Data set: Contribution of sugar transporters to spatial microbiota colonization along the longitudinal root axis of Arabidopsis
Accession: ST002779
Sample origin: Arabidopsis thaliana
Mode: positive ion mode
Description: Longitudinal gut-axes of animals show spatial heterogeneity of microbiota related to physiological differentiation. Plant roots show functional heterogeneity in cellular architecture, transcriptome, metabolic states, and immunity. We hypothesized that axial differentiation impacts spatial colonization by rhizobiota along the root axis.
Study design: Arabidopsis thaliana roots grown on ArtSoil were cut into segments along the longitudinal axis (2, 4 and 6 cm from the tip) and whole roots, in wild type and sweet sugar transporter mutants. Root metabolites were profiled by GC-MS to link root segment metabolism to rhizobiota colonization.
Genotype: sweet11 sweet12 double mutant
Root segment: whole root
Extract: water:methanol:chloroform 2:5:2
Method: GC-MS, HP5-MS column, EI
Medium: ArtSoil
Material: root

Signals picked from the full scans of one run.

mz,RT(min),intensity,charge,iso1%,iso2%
131.0,8.66,1.5e5,-,-,-
189.0,8.66,1.2e5,1,23,-
269.0,8.66,1.1e5,1,22,13
151.0,8.66,1.1e5,1,12,13
227.0,8.66,1.1e5,1,15,8
221.1,8.66,9.7e4,1,25,20
115.0,8.66,7.8e4,-,-,-
181.0,8.66,7.4e4,1,12,22
119.0,8.66,7.3e4,-,-,-
137.0,8.66,5.9e4,1,12,10
179.0,8.66,5.8e4,-,-,-
177.0,8.66,5.8e4,-,-,-
121.0,8.66,5.0e4,1,12,27
165.0,8.66,4.8e4,1,19,-
253.0,8.66,4.5e4,1,25,-
267.0,8.66,4.5e4,1,27,-
255.0,8.66,3.6e4,1,22,13
105.0,8.66,3.4e4,-,-,-
132.1,8.66,3.1e4,-,-,-
167.0,8.66,2.8e4,1,15,9
163.0,8.66,2.7e4,1,20,-
197.0,8.66,2.0e4,1,15,-
77.0,8.66,3.6e4,-,-,-
181.0,8.75,2.2e4,1,11,-
180.0,8.83,2.4e4,1,16,4
158.1,8.87,1.1e5,1,15,5
73.0,8.87,5.7e4,1,10,-
218.1,8.87,2.5e4,-,-,-
117.0,8.87,2.0e4,1,15,8
102.1,8.90,2.3e4,-,-,-
142.1,8.91,4.2e4,1,14,6
174.1,9.02,9.5e4,1,20,9
73.1,9.03,4.9e4,1,11,-
147.1,9.04,1.8e5,1,15,9
247.1,9.04,2.1e4,-,-,-
73.1,9.09,4.3e4,-,-,-
341.0,9.10,6.7e4,1,32,26
429.1,9.10,3.3e4,1,44,-
73.1,9.29,4.6e4,1,10,-
189.0,9.29,3.0e4,1,22,15
292.1,9.29,2.4e4,1,29,15
184.0,9.33,2.2e4,1,13,8
245.1,9.38,2.4e4,1,21,10
215.1,9.51,3.8e4,1,18,9
73.1,9.51,5.1e4,1,10,-
145.1,9.52,4.4e5,1,10,-
115.1,9.52,4.3e5,1,9,6
97.1,9.52,4.0e5,1,9,4
127.1,9.52,2.3e5,-,-,-
129.1,9.52,1.7e5,1,11,13
69.1,9.52,1.2e5,-,-,-
111.1,9.52,9.2e4,1,11,29
128.1,9.52,8.4e4,-,-,-
109.1,9.52,8.2e4,-,-,-
72.1,9.52,5.2e4,-,-,-
71.1,9.52,4.8e4,-,-,-
83.1,9.52,3.8e4,-,-,-
87.1,9.52,3.5e4,1,8,19
201.2,9.52,3.2e4,1,13,3
85.1,9.52,2.8e4,-,-,-
114.1,9.52,2.7e4,-,-,-
84.1,9.52,2.5e4,-,-,-
241.1,9.55,2.3e4,1,24,8
73.1,9.60,2.5e5,1,9,-
189.1,9.60,2.9e4,-,-,-
116.0,9.60,2.5e4,-,-,-
216.1,9.60,2.4e4,-,-,-
204.1,9.61,7.4e5,1,20,9
218.1,9.61,4.4e5,1,20,9
147.1,9.61,1.5e5,1,16,13
100.1,9.61,8.1e4,1,15,7
188.1,9.61,7.0e4,-,-,-
278.1,9.61,5.2e4,1,27,15
306.1,9.61,3.4e4,1,29,14
133.0,9.61,2.5e4,-,-,-
156.1,9.65,1.5e5,1,15,4
141.1,9.72,3.6e4,1,14,6
201.1,9.83,2.8e4,1,17,8
218.1,9.90,2.9e5,-,-,-
219.1,9.90,2.9e5,1,25,10
73.1,9.90,2.2e5,1,10,-
117.1,9.90,1.5e5,1,12,6
291.1,9.90,1.2e5,-,-,-
147.1,9.90,1.2e5,1,17,10
292.1,9.90,7.4e4,-,-,-
101.1,9.90,6.5e4,-,-,-
129.0,9.90,3.2e4,-,-,-
100.1,9.90,3.2e4,-,-,-
293.1,9.90,2.7e4,1,33,8
202.1,9.90,2.3e4,-,-,-
203.1,9.90,2.3e4,-,-,-
131.0,9.90,2.2e4,-,-,-
320.2,9.90,2.2e4,1,30,16
130.0,9.90,2.0e4,-,-,-
128.1,9.90,3.5e4,-,-,-
71.1,9.91,2.3e4,-,-,-
73.1,9.99,4.6e4,-,-,-
221.1,9.99,6.1e4,1,26,13
281.0,9.99,2.2e4,1,27,-
201.1,10.04,3.5e4,1,17,6
73.1,10.22,4.5e4,-,-,-
160.1,10.22,4.1e4,1,14,-
174.1,10.29,2.1e4,1,20,11
218.1,10.39,3.1e4,1,24,10
146.1,10.63,2.1e4,-,-,-
187.1,10.63,2.0e4,1,23,10
71.1,10.72,2.8e4,-,-,-
72.1,10.72,2.2e4,-,-,-
155.1,10.78,5.9e4,1,13,4
73.1,10.78,2.9e4,-,-,-
211.0,10.79,2.6e4,1,17,10
281.0,10.89,2.8e4,1,31,20
147.0,10.93,3.3e5,1,16,10
73.1,10.93,2.9e5,1,10,-
233.1,10.93,1.5e5,1,20,9
245.1,10.93,7.8e4,1,21,12
189.1,10.93,6.0e4,-,-,-
190.1,10.93,5.1e4,-,-,-
133.0,10.93,4.3e4,-,-,-
191.1,10.93,4.0e4,1,22,11
175.0,10.93,3.3e4,1,20,20
307.1,10.93,2.6e4,1,31,13
101.0,10.93,2.5e4,1,13,19
265.1,10.93,2.3e4,1,25,13
217.0,10.93,2.2e4,1,22,16
117.0,10.93,2.0e4,1,12,16
335.1,10.93,3.3e4,1,28,17
174.1,11.02,2.2e4,1,19,11
73.1,11.03,6.3e4,1,11,-
117.1,11.03,4.3e4,1,13,8
116.1,11.03,2.7e4,-,-,-
243.1,11.03,2.5e4,1,22,13
115.1,11.03,2.0e4,-,-,-
159.1,11.11,1.8e5,1,16,5
73.1,11.11,1.1e5,1,11,-
155.1,11.11,1.0e5,1,11,5
83.1,11.11,9.9e4,1,8,3
97.1,11.11,8.9e4,1,9,7
75.0,11.11,6.9e4,1,8,-
216.1,11.11,6.6e4,1,25,6
215.1,11.11,5.9e4,-,-,-
245.1,11.11,5.7e4,1,24,7
143.0,11.11,5.5e4,1,17,26
117.0,11.11,4.0e4,1,10,9
69.1,11.11,3.9e4,-,-,-
139.1,11.11,3.5e4,1,12,29
231.1,11.11,2.6e4,1,17,6
125.1,11.11,2.5e4,1,14,-
213.1,11.11,2.4e4,-,-,-
111.1,11.11,2.3e4,1,13,-
174.1,11.15,3.3e4,1,20,9
176.1,11.23,6.7e4,1,15,10
217.1,11.23,3.1e4,-,-,-
128.1,11.23,2.6e4,-,-,-
232.1,11.25,6.7e5,1,21,9
218.1,11.25,1.3e5,1,21,9
100.1,11.25,9.1e4,1,14,6
202.1,11.25,5.3e4,1,20,27
188.1,11.25,5.2e4,1,24,15
117.0,11.25,2.7e4,1,13,14
133.0,11.25,2.2e4,-,-,-
306.1,11.25,2.2e4,1,28,13
73.1,11.25,2.9e5,1,11,-
147.1,11.26,1.7e5,1,16,-
156.1,11.27,9.1e5,1,13,5
258.1,11.27,1.0e5,1,23,10
230.1,11.27,7.6e4,1,21,-
84.0,11.28,3.4e4,-,-,-
73.1,11.33,9.5e4,1,11,-
86.0,11.33,2.5e4,1,14,6
174.1,11.33,4.2e5,1,19,8
147.0,11.33,1.4e5,1,17,9
304.1,11.33,1.3e5,1,29,14
246.1,11.33,2.1e4,-,-,-
216.1,11.33,2.1e4,1,23,13
173.1,11.39,7.2e4,1,19,6
73.1,11.39,6.9e4,1,11,-
155.1,11.39,5.5e4,1,18,-
97.1,11.39,5.0e4,1,10,20
117.0,11.39,3.6e4,1,12,10
229.1,11.39,2.6e4,1,21,-
245.1,11.39,2.4e4,1,23,7
159.1,11.39,2.3e4,1,16,7
231.1,11.39,2.2e4,1,21,7
157.0,11.39,2.1e4,1,17,-
83.1,11.39,2.1e4,-,-,-
213.1,11.39,2.0e4,1,18,-
314.1,11.40,4.3e4,1,26,15
263.2,11.46,7.2e4,1,23,7
220.1,11.60,2.5e4,-,-,-
218.1,11.60,2.3e4,-,-,-
221.1,11.62,3.2e4,-,-,-
383.2,11.79,2.5e4,1,29,10
363.1,11.79,2.2e4,1,24,7
148.1,11.80,2.5e5,1,13,1
174.1,11.80,1.2e5,1,14,5
133.0,11.80,2.0e4,-,-,-
159.1,11.93,2.8e4,1,16,9
73.1,11.93,4.9e4,-,-,-
205.1,11.94,2.1e4,1,18,-
